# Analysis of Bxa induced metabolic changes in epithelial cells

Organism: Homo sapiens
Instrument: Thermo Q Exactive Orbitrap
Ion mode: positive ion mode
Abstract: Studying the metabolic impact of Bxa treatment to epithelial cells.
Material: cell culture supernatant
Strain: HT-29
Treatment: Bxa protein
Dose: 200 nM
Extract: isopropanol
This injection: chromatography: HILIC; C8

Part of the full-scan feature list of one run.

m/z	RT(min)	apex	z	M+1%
276.075	4.67	6.6e4	-	-
344.316	4.67	3.0e4	1	29
314.306	4.67	3.3e4	1	26
688.521	4.67	2.0e4	1	55
288.280	4.68	8.6e4	-	-
289.289	4.68	4.7e4	-	-
74.096	4.68	4.7e4	-	-
309.117	4.68	3.3e4	-	-
317.320	4.68	1.9e4	-	-
186.222	4.68	5.6e4	-	-
344.353	4.68	2.0e4	1	27
286.274	4.69	9.4e4	1	17
260.165	4.69	4.7e4	1	22
378.149	4.69	3.5e4	-	-
130.159	4.69	1.8e5	1	8
225.160	4.69	3.6e4	-	-
239.149	4.70	1.2e5	1	11
272.295	4.70	8.3e4	1	21
369.168	4.70	3.2e4	-	-
304.285	4.70	3.0e4	1	23
258.279	4.70	2.6e4	-	-
284.331	4.70	2.4e4	1	30
256.176	4.70	2.1e4	-	-
374.327	4.71	3.4e4	1	23
360.348	4.71	2.6e4	-	-
72.072	4.71	2.3e4	-	-
89.507	4.71	7.5e4	-	-
302.269	4.71	2.2e4	-	-
72.073	4.72	2.1e4	-	-
332.316	4.73	6.9e4	-	-
280.191	4.73	3.7e4	1	20
251.047	4.73	1.9e4	-	-
180.087	4.74	1.9e5	-	-
309.117	4.74	2.5e4	-	-
145.050	4.77	8.1e4	-	-
288.281	4.77	5.2e4	-	-
130.050	4.77	5.5e4	-	-
199.101	4.78	1.1e5	-	-
122.096	4.78	1.3e5	1	8
97.028	4.78	4.8e4	-	-
517.331	4.80	1.2e5	1	29
378.161	4.80	1.1e5	1	13
500.304	4.80	7.6e4	1	24
464.283	4.80	7.4e4	1	32
137.046	4.80	6.2e4	-	-
126.022	4.80	3.5e4	-	-
203.931	4.80	3.1e4	-	-
356.942	4.80	2.8e4	-	-
168.033	4.80	2.4e4	-	-
211.108	4.80	6.3e4	-	-
130.050	4.80	5.4e4	1	9
482.294	4.80	4.5e4	1	25
342.968	4.80	3.2e4	-	-
354.945	4.80	3.0e4	-	-
309.137	4.80	2.8e4	-	-
308.988	4.80	2.3e4	-	-
482.267	4.80	1.9e4	1	28
127.039	4.81	6.6e4	-	-
163.060	4.81	4.1e4	-	-
306.991	4.81	7.3e4	-	-
283.975	4.82	2.0e4	-	-
85.028	4.83	6.6e4	-	-
446.028	4.83	2.4e4	1	23
344.965	4.83	2.3e4	-	-
200.101	4.83	1.9e4	-	-
290.123	4.83	6.1e4	-	-
309.137	4.83	3.0e4	-	-
746.563	4.83	2.0e4	1	43
283.104	4.84	4.0e4	1	13
229.988	4.84	3.0e4	-	-
410.051	4.84	9.4e4	-	-
118.065	4.84	6.7e4	-	-
309.116	4.84	3.3e4	-	-
151.061	4.85	8.1e4	-	-
732.547	4.85	1.9e4	-	-
312.803	4.85	1.9e4	-	-
205.928	4.86	2.4e4	-	-
321.999	4.86	1.8e4	-	-
172.956	4.87	1.2e5	-	-
354.080	4.87	4.6e4	1	21
150.020	4.87	2.6e4	-	-
325.113	4.87	2.5e4	-	-
155.974	4.87	2.1e4	-	-
162.076	4.88	4.8e4	1	7
203.081	4.89	1.0e5	-	-
109.028	4.89	2.1e4	-	-
168.066	4.89	7.9e4	-	-
138.049	4.89	6.7e4	-	-
154.990	4.89	3.9e4	-	-
144.066	4.90	1.9e5	1	6
141.959	4.90	1.1e5	-	-
145.050	4.90	1.1e5	-	-
127.039	4.90	7.2e4	1	8
275.993	4.90	4.8e4	1	6
204.087	4.90	3.8e4	-	-
533.326	4.91	5.4e4	1	33
196.170	4.92	1.8e5	-	-
89.507	4.92	1.5e5	-	-
271.093	4.92	5.0e4	1	15
280.996	4.92	3.1e4	-	-
98.512	4.93	4.2e4	-	-
141.959	4.93	1.3e5	-	-
233.956	4.93	3.9e4	-	-
243.134	4.94	8.9e4	-	-
234.990	4.94	1.8e4	-	-
351.101	4.95	5.3e4	1	20
118.065	4.95	9.2e4	-	-
217.082	4.96	3.5e4	-	-
669.205	4.96	2.4e4	-	-
309.137	4.97	2.3e4	-	-
269.088	4.97	6.1e4	1	13
168.066	4.98	1.1e5	-	-
309.116	4.98	3.2e4	-	-
627.535	4.98	2.2e4	1	49
790.589	4.98	1.9e4	-	-
776.573	4.99	2.4e4	1	41
102.128	5.00	6.8e4	-	-
368.164	5.00	4.0e4	-	-
309.137	5.00	2.7e4	-	-
212.074	5.02	3.8e4	-	-
320.134	5.03	4.2e4	1	17
265.103	5.03	2.6e4	-	-
483.409	5.03	2.0e4	-	-
309.118	5.04	2.2e4	-	-
214.084	5.04	1.9e4	-	-
643.226	5.04	2.8e4	1	35
216.085	5.05	1.3e5	-	-
381.112	5.05	7.2e4	-	-
352.064	5.05	2.0e4	-	-
424.364	5.05	2.6e4	-	-
570.458	5.06	4.4e4	-	-
141.959	5.07	2.0e5	1	3
100.076	5.07	4.7e4	-	-
309.137	5.07	2.6e4	-	-
130.086	5.07	2.4e4	-	-
141.000	5.07	7.0e4	-	-
466.176	5.08	8.1e4	1	21
449.149	5.08	2.6e4	1	19
223.081	5.08	2.0e4	-	-
152.057	5.08	1.0e5	1	6
500.152	5.08	3.9e4	-	-
391.285	5.08	2.7e4	-	-
403.094	5.09	2.6e4	-	-
663.454	5.09	2.5e4	-	-
263.074	5.10	2.0e5	-	-
275.075	5.10	2.3e4	-	-
147.076	5.11	2.6e4	-	-
496.421	5.11	2.5e4	1	33
320.161	5.11	7.2e4	1	17
195.123	5.11	3.4e4	-	-
250.988	5.12	1.0e5	-	-
483.377	5.13	3.4e4	2	57
383.116	5.14	7.2e4	-	-
228.069	5.14	2.2e4	-	-
260.074	5.14	2.1e4	-	-
264.077	5.14	1.9e4	-	-
310.126	5.15	2.0e4	-	-
166.072	5.15	9.1e4	1	6
284.179	5.15	1.9e4	-	-
107.070	5.16	2.0e4	-	-
300.202	5.16	2.0e5	1	13
548.504	5.16	3.4e4	1	42
515.170	5.16	2.2e4	-	-
436.227	5.17	2.0e4	1	36
305.157	5.17	1.9e4	-	-
229.118	5.17	1.9e4	-	-
283.175	5.17	1.3e5	-	-
172.956	5.18	1.8e5	1	3
131.930	5.18	7.4e4	-	-
200.972	5.18	2.8e4	-	-
149.940	5.18	2.7e4	-	-
133.927	5.18	1.9e4	-	-
226.180	5.19	3.3e4	-	-
482.406	5.19	6.4e4	-	-
260.113	5.19	4.6e4	-	-
280.150	5.19	3.2e4	-	-
680.481	5.19	2.1e4	-	-
374.171	5.19	2.1e4	-	-
184.060	5.19	2.0e4	-	-
257.074	5.20	1.5e5	1	12
307.027	5.20	2.9e4	-	-
223.988	5.21	5.4e4	-	-
438.379	5.21	5.2e4	-	-
394.353	5.21	2.0e4	-	-
160.062	5.21	3.1e4	-	-
448.338	5.21	3.0e4	-	-
368.095	5.22	5.2e4	1	20
391.102	5.22	2.4e4	-	-
123.080	5.22	2.0e4	-	-
214.083	5.24	1.9e4	-	-
384.115	5.25	6.2e4	-	-
271.093	5.25	4.4e4	-	-
125.071	5.25	2.4e4	-	-
466.317	5.26	4.0e4	-	-
455.346	5.27	2.0e4	2	49
214.096	5.27	1.8e4	-	-
399.251	5.28	7.2e4	-	-
252.109	5.28	2.2e4	-	-
527.435	5.28	1.9e4	-	-
448.840	5.28	1.9e4	2	30
